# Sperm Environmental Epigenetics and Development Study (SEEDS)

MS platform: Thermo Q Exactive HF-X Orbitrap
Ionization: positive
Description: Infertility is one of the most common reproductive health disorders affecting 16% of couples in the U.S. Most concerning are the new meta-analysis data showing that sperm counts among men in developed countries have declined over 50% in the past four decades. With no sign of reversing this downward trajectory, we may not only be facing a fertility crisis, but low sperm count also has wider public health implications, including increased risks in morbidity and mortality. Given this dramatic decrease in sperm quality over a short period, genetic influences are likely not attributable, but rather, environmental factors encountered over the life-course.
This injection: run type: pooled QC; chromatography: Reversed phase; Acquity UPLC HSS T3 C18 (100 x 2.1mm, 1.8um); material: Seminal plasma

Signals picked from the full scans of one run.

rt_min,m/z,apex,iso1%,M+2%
4.78,552.7504,6.6e6,-,-
4.78,552.4996,6.2e6,65,-
4.78,187.0941,2.2e6,-,-
4.78,147.1129,1.8e6,-,-
4.78,736.6649,1.4e6,-,-
4.80,622.9151,2.5e6,-,-
4.80,623.1154,2.5e6,-,-
4.80,622.7145,1.8e6,-,-
4.80,201.1234,1.3e6,-,-
4.83,522.6670,2.0e7,-,-
4.83,653.0821,1.6e7,-,-
4.83,522.8676,1.4e7,-,-
4.83,522.4665,1.2e7,-,-
4.83,652.8313,1.0e7,105,-
4.83,102.9703,4.5e6,-,-
4.83,211.1440,8.2e5,-,-
4.85,269.2221,1.1e6,-,-
4.87,251.1365,2.1e7,-,-
4.87,445.2168,1.6e7,-,-
4.87,612.3071,1.1e7,-,-
4.87,186.1238,3.5e6,-,-
4.87,288.1804,2.1e6,-,-
4.89,203.0534,1.3e6,-,-
4.89,498.2340,1.1e6,-,-
4.89,136.1122,9.2e5,-,-
4.92,187.0962,3.3e6,-,-
4.92,655.3185,2.2e6,81,-
4.94,517.2463,1.7e7,62,-
4.94,517.4969,1.7e7,-,-
4.94,642.5319,1.6e7,-,-
4.94,642.7326,1.4e7,-,-
4.94,642.3313,1.0e7,-,-
4.94,642.9330,9.7e6,-,-
4.94,535.6111,8.1e6,-,-
4.94,85.0285,6.9e6,-,-
4.94,268.1518,6.1e6,-,-
4.94,535.7785,6.0e6,-,-
4.94,802.9134,5.8e6,-,-
4.94,803.1643,4.1e6,-,-
4.94,689.3268,2.7e6,-,-
